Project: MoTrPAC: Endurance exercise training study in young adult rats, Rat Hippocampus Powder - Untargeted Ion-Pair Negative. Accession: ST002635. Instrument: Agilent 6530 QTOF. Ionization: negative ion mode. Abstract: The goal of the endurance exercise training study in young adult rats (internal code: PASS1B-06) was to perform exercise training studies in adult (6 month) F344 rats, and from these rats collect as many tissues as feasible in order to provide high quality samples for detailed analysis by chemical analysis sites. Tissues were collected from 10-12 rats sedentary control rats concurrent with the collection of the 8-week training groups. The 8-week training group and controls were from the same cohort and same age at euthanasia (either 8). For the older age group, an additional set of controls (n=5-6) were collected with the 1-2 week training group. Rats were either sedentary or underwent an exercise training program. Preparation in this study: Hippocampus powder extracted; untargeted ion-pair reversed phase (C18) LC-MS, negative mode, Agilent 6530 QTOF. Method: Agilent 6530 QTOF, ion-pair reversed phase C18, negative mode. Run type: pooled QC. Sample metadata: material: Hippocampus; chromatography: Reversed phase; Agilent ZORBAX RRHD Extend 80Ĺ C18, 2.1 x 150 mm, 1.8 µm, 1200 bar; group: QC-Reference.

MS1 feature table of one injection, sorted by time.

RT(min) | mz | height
10.68 | 996.741 | 1.5e3
10.69 | 401.899 | 1.3e3
10.69 | 225.925 | 1.0e3
10.71 | 806.132 | 2.1e3
10.71 | 486.876 | 1.7e3
10.71 | 828.114 | 8.4e2
10.71 | 891.108 | 7.9e2
10.76 | 505.989 | 1.1e3
10.83 | 417.120 | 1.5e3
10.84 | 59.014 | 8.3e2
10.86 | 480.115 | 1.2e3
10.88 | 982.014 | 9.0e2
11.13 | 225.926 | 8.1e2
11.19 | 459.194 | 1.6e3
11.19 | 99.926 | 7.6e2
11.21 | 130.992 | 1.3e3
11.21 | 187.007 | 1.2e3
11.23 | 84.991 | 2.0e3
11.23 | 443.182 | 2.0e3
11.23 | 112.986 | 1.8e3
11.23 | 241.011 | 1.3e3
11.23 | 377.190 | 9.0e2
11.23 | 128.949 | 7.9e2
11.24 | 387.027 | 6.9e2
11.26 | 226.995 | 1.7e3
11.28 | 1071.174 | 1.4e3
11.28 | 1093.156 | 1.2e3
11.28 | 1115.139 | 6.8e2
11.29 | 209.004 | 9.8e2
11.31 | 115.921 | 2.3e3
11.31 | 602.211 | 8.0e2
11.33 | 395.149 | 1.6e3
11.33 | 116.929 | 1.2e3
11.36 | 788.089 | 8.5e2
11.38 | 1038.017 | 1.3e3
11.38 | 766.109 | 1.3e3
11.38 | 1165.927 | 6.9e2
11.39 | 259.001 | 9.9e2
11.39 | 273.017 | 9.8e2
11.41 | 571.854 | 2.6e3
11.43 | 692.126 | 7.0e2
11.48 | 161.914 | 1.2e3
11.48 | 808.117 | 8.3e2
11.49 | 100.934 | 2.0e3
11.51 | 935.018 | 7.1e2
11.53 | 372.215 | 2.5e3
11.53 | 919.021 | 1.9e3
11.53 | 400.326 | 9.1e2
11.53 | 1052.033 | 7.4e2
11.54 | 402.297 | 2.2e3
11.54 | 231.944 | 1.3e3
11.54 | 712.124 | 9.5e2
11.54 | 360.238 | 8.7e2
11.54 | 162.999 | 8.5e2
11.54 | 967.050 | 7.8e2
11.56 | 399.323 | 1.9e3
11.56 | 967.058 | 7.6e2
11.56 | 1137.012 | 6.9e2
11.58 | 339.302 | 1.6e3
11.58 | 116.928 | 1.4e3
11.58 | 882.080 | 9.6e2
11.58 | 369.241 | 7.9e2
11.64 | 168.989 | 2.0e3
11.66 | 477.185 | 2.3e3
11.67 | 346.294 | 7.0e2
11.74 | 141.017 | 9.5e2
11.76 | 201.023 | 1.8e3
11.77 | 513.991 | 7.7e2
11.79 | 420.311 | 9.2e2
11.79 | 63.993 | 8.3e2
11.79 | 358.313 | 6.9e2
11.81 | 259.001 | 1.2e3
11.81 | 868.063 | 1.0e3
11.87 | 357.312 | 1.9e3
11.87 | 485.333 | 1.3e3
11.92 | 486.877 | 1.7e3
11.94 | 401.898 | 2.0e3
11.94 | 180.989 | 1.1e3
11.94 | 509.190 | 1.0e3
11.96 | 400.328 | 2.1e3
11.96 | 244.985 | 2.1e3
11.97 | 1081.719 | 2.1e3
11.99 | 953.041 | 8.7e2
11.99 | 343.261 | 8.6e2
12.02 | 1122.995 | 8.6e2
12.04 | 212.995 | 7.1e2
12.07 | 1038.018 | 9.2e2
12.09 | 667.624 | 8.6e2
12.09 | 730.625 | 7.6e2
12.11 | 996.741 | 2.4e3
12.11 | 808.599 | 1.3e3
12.12 | 836.150 | 1.1e3
12.14 | 316.921 | 2.4e3
12.14 | 1166.695 | 1.8e3
12.16 | 571.854 | 2.1e3
12.16 | 809.598 | 8.8e2
12.16 | 358.314 | 7.1e2
12.17 | 400.324 | 9.4e2
12.17 | 984.079 | 6.9e2
12.19 | 595.996 | 1.2e3
12.19 | 593.022 | 9.4e2
12.19 | 513.991 | 8.3e2
12.21 | 551.034 | 1.2e3
12.21 | 633.034 | 1.1e3
12.21 | 636.011 | 7.8e2
12.22 | 554.007 | 1.8e3
12.22 | 389.241 | 1.7e3
12.22 | 669.011 | 1.4e3
12.22 | 305.025 | 1.1e3
12.22 | 556.983 | 8.7e2
12.22 | 731.622 | 7.2e2
12.24 | 627.020 | 2.0e3
12.24 | 469.029 | 1.8e3
12.24 | 119.035 | 1.4e3
12.24 | 387.026 | 1.3e3
12.24 | 711.995 | 9.7e2
12.24 | 383.291 | 9.3e2
12.24 | 674.953 | 8.9e2
12.24 | 791.023 | 6.9e2
12.26 | 545.016 | 2.4e3
12.26 | 589.979 | 1.6e3
12.26 | 709.022 | 1.0e3
12.26 | 276.992 | 9.5e2
12.26 | 377.191 | 8.7e2
12.26 | 711.005 | 7.4e2
12.26 | 641.957 | 7.2e2
12.27 | 547.990 | 2.2e3
12.27 | 621.002 | 1.7e3
12.27 | 217.003 | 1.2e3
12.27 | 427.354 | 9.7e2
12.27 | 756.959 | 7.0e2
12.27 | 827.001 | 6.9e2
12.29 | 538.999 | 1.8e3
12.29 | 505.002 | 1.7e3
12.29 | 430.329 | 1.7e3
12.29 | 422.998 | 1.4e3
12.29 | 623.977 | 1.4e3
12.29 | 395.883 | 1.2e3
12.29 | 219.978 | 1.1e3
12.29 | 374.992 | 1.1e3
12.29 | 468.961 | 1.0e3
12.31 | 629.992 | 1.5e3
12.31 | 456.996 | 1.4e3
12.31 | 580.989 | 1.4e3
12.31 | 744.993 | 1.2e3
12.31 | 550.963 | 1.1e3
12.31 | 425.972 | 9.9e2
12.31 | 714.971 | 7.7e2
12.31 | 383.984 | 7.7e2
12.31 | 510.947 | 7.2e2
12.31 | 704.977 | 7.0e2
12.32 | 587.008 | 1.7e3
12.32 | 381.010 | 1.4e3
12.32 | 703.007 | 1.3e3
12.32 | 662.992 | 1.2e3
12.32 | 665.965 | 1.2e3
12.32 | 705.978 | 1.1e3
12.32 | 556.973 | 9.3e2
12.32 | 565.838 | 9.1e2
12.32 | 785.011 | 8.4e2
12.32 | 459.971 | 8.2e2
12.32 | 751.010 | 7.8e2
12.32 | 628.022 | 7.4e2
12.32 | 262.976 | 7.0e2
12.32 | 586.934 | 7.0e2
12.34 | 465.986 | 1.9e3
12.34 | 507.976 | 1.8e3
12.34 | 541.973 | 1.4e3
12.34 | 498.984 | 1.1e3
12.34 | 408.056 | 1.0e3
12.34 | 832.948 | 9.6e2
12.34 | 480.857 | 8.9e2
12.34 | 310.904 | 7.8e2
12.36 | 583.961 | 1.2e3
12.36 | 480.987 | 9.3e2
12.36 | 632.970 | 8.8e2
12.36 | 592.953 | 8.7e2
12.36 | 638.977 | 8.1e2
12.36 | 380.281 | 7.3e2
12.37 | 669.010 | 1.3e3
12.37 | 243.900 | 1.0e3
12.37 | 299.005 | 1.0e3
12.37 | 598.967 | 7.6e2
12.37 | 510.954 | 7.6e2
12.37 | 556.979 | 7.1e2
12.39 | 531.016 | 7.5e2
12.41 | 565.964 | 7.8e2
12.44 | 1003.085 | 9.0e2
12.44 | 707.961 | 8.3e2
12.44 | 747.969 | 7.5e2
12.46 | 924.124 | 1.1e3
12.46 | 511.017 | 1.0e3
12.46 | 1094.079 | 8.0e2
12.46 | 510.948 | 7.6e2
12.47 | 545.023 | 1.4e3
12.47 | 748.154 | 9.5e2
12.47 | 839.149 | 6.8e2
12.49 | 730.620 | 1.2e3
12.51 | 713.968 | 7.8e2
12.51 | 633.043 | 7.2e2
12.52 | 1009.103 | 7.7e2
12.52 | 687.022 | 7.1e2
12.52 | 513.997 | 7.0e2
12.54 | 820.769 | 1.0e3
12.56 | 294.982 | 1.3e3
12.56 | 735.792 | 9.9e2
12.56 | 557.017 | 8.5e2
12.57 | 674.951 | 7.5e2
12.57 | 559.183 | 6.9e2
12.59 | 990.726 | 9.8e2
12.59 | 673.033 | 8.5e2
12.61 | 514.283 | 1.5e3
12.62 | 559.034 | 7.9e2
12.62 | 677.027 | 6.9e2
12.64 | 650.815 | 1.1e3
12.64 | 905.748 | 1.0e3
12.64 | 1075.701 | 1.0e3
12.64 | 305.024 | 8.0e2
12.64 | 605.036 | 7.5e2
12.64 | 777.068 | 7.3e2
12.66 | 484.377 | 1.1e3
12.66 | 593.022 | 7.6e2
12.66 | 629.023 | 7.0e2
12.66 | 785.037 | 7.0e2
12.69 | 771.040 | 8.2e2
12.69 | 729.019 | 8.0e2
12.69 | 603.044 | 7.0e2
12.74 | 685.034 | 7.9e2
12.74 | 801.031 | 7.1e2
12.76 | 609.028 | 1.1e3
12.76 | 579.038 | 7.5e2
12.76 | 577.039 | 7.0e2
12.77 | 697.034 | 9.6e2
12.77 | 679.043 | 9.3e2
12.79 | 639.008 | 7.4e2
12.79 | 507.977 | 7.4e2
12.81 | 755.062 | 1.0e3
12.81 | 711.017 | 8.4e2
12.81 | 611.028 | 8.4e2
12.81 | 585.026 | 8.2e2
12.82 | 607.036 | 1.1e3
12.82 | 663.024 | 1.0e3
12.82 | 1160.679 | 8.6e2
12.82 | 733.048 | 8.3e2
12.82 | 761.033 | 7.9e2
12.84 | 474.235 | 1.3e3
12.84 | 425.338 | 1.3e3
12.84 | 595.997 | 1.2e3
12.84 | 681.028 | 1.1e3
12.84 | 595.031 | 1.0e3
12.84 | 659.035 | 9.7e2
12.84 | 575.032 | 9.3e2
12.84 | 390.001 | 7.7e2
12.84 | 864.181 | 7.3e2
12.84 | 527.035 | 7.3e2
12.84 | 795.037 | 7.1e2
12.84 | 827.046 | 6.7e2
12.86 | 743.021 | 1.3e3
12.86 | 645.024 | 1.1e3
12.86 | 655.047 | 1.1e3
12.86 | 793.044 | 1.0e3
12.86 | 823.027 | 8.6e2
12.86 | 789.028 | 8.5e2
12.87 | 565.038 | 1.1e3
12.87 | 431.289 | 9.4e2
12.87 | 809.032 | 8.0e2
12.87 | 507.376 | 7.6e2
12.87 | 533.035 | 6.7e2
12.89 | 715.038 | 1.4e3
12.89 | 657.032 | 1.2e3
12.89 | 617.041 | 1.0e3
12.89 | 839.040 | 8.0e2
12.89 | 807.040 | 8.0e2
12.89 | 394.296 | 7.8e2
12.91 | 679.036 | 1.4e3
12.91 | 709.029 | 1.3e3
12.91 | 621.046 | 1.1e3
12.91 | 773.031 | 8.5e2
12.91 | 686.034 | 8.2e2
12.91 | 797.033 | 7.7e2
12.92 | 609.038 | 1.1e3
12.92 | 767.024 | 1.1e3
12.92 | 693.046 | 1.1e3
12.92 | 835.027 | 9.5e2
12.92 | 527.023 | 9.3e2
12.92 | 643.033 | 8.9e2
12.92 | 539.036 | 6.8e2
12.94 | 554.010 | 1.2e3
12.94 | 555.040 | 9.5e2
12.94 | 517.027 | 9.0e2
12.94 | 787.033 | 8.7e2
12.94 | 516.965 | 7.9e2
12.94 | 869.059 | 7.3e2
12.96 | 701.039 | 1.3e3
12.96 | 143.992 | 1.3e3
12.96 | 781.048 | 1.0e3
12.96 | 789.040 | 9.9e2
12.96 | 861.062 | 9.2e2
12.96 | 541.031 | 8.5e2
12.96 | 871.048 | 7.7e2
12.96 | 395.151 | 7.1e2
12.97 | 655.032 | 1.3e3
12.97 | 511.023 | 1.2e3
12.97 | 607.028 | 1.1e3
12.97 | 757.051 | 1.0e3
12.97 | 758.052 | 7.9e2
12.99 | 671.030 | 1.4e3
12.99 | 593.023 | 1.3e3
12.99 | 641.044 | 1.2e3
12.99 | 745.045 | 1.2e3
12.99 | 785.029 | 1.2e3
12.99 | 879.036 | 7.8e2
13.01 | 558.328 | 2.5e3
13.01 | 555.354 | 1.5e3
13.01 | 596.012 | 1.2e3
13.01 | 569.025 | 1.0e3
13.01 | 636.022 | 9.0e2
13.01 | 674.055 | 8.2e2
13.01 | 875.036 | 7.8e2
13.02 | 885.027 | 9.4e2
13.02 | 573.025 | 8.4e2
13.02 | 658.043 | 7.2e2
13.04 | 809.042 | 1.1e3
13.04 | 571.025 | 8.9e2
13.04 | 917.047 | 8.7e2
13.04 | 648.050 | 7.9e2
13.04 | 933.063 | 7.8e2
13.04 | 955.032 | 7.7e2
13.06 | 801.029 | 1.4e3
13.06 | 807.040 | 1.4e3
13.06 | 663.035 | 1.3e3
13.06 | 579.029 | 1.3e3
13.06 | 695.024 | 1.3e3
13.06 | 773.051 | 1.2e3
13.06 | 594.027 | 1.1e3
13.06 | 688.033 | 8.5e2
13.06 | 614.019 | 8.0e2
13.07 | 551.032 | 1.5e3
13.07 | 619.037 | 1.5e3
13.07 | 577.034 | 1.4e3
13.07 | 636.014 | 1.0e3
13.07 | 730.035 | 9.7e2
13.07 | 563.019 | 9.0e2
13.07 | 616.027 | 8.5e2
13.07 | 840.048 | 6.9e2
13.09 | 143.108 | 1.6e3
13.09 | 843.041 | 1.5e3
13.09 | 701.044 | 1.4e3
13.09 | 813.048 | 1.4e3
13.09 | 635.038 | 1.1e3
13.09 | 601.034 | 1.1e3
13.09 | 161.913 | 9.7e2
13.09 | 700.041 | 9.4e2
13.09 | 549.022 | 8.5e2
13.09 | 1040.035 | 7.3e2
13.11 | 627.030 | 1.9e3
13.11 | 401.338 | 1.5e3
13.11 | 783.058 | 1.4e3
13.11 | 849.039 | 1.1e3
13.11 | 943.043 | 8.9e2
13.11 | 889.038 | 8.7e2
13.11 | 877.035 | 7.7e2
13.12 | 755.036 | 1.7e3
13.12 | 651.038 | 1.6e3
13.12 | 915.035 | 1.4e3
13.12 | 515.022 | 1.4e3
13.12 | 883.041 | 9.5e2
13.12 | 939.054 | 9.2e2
13.12 | 957.036 | 7.6e2
13.12 | 131.945 | 7.3e2
13.14 | 659.034 | 2.0e3
13.14 | 673.038 | 1.7e3
13.14 | 797.032 | 1.5e3
13.14 | 779.049 | 1.5e3
13.14 | 703.036 | 1.4e3
13.14 | 895.037 | 1.2e3
13.14 | 847.053 | 1.2e3
13.14 | 789.044 | 1.1e3
13.14 | 581.032 | 1.0e3
13.14 | 893.043 | 1.0e3
13.14 | 565.037 | 1.0e3
13.14 | 937.049 | 8.9e2
13.14 | 1039.028 | 8.3e2
13.14 | 760.019 | 6.9e2
13.16 | 293.176 | 2.6e3
13.16 | 653.038 | 1.8e3
13.16 | 607.033 | 1.6e3
13.16 | 617.029 | 1.4e3
13.16 | 821.031 | 1.1e3
13.16 | 598.038 | 9.2e2
13.16 | 463.130 | 9.0e2
13.16 | 499.020 | 6.8e2
13.17 | 375.178 | 2.2e3
13.17 | 773.040 | 2.0e3
13.17 | 639.036 | 1.8e3
13.17 | 835.048 | 1.5e3
13.17 | 457.181 | 1.4e3
13.17 | 460.157 | 1.2e3
13.17 | 899.048 | 1.1e3
13.17 | 857.035 | 1.1e3
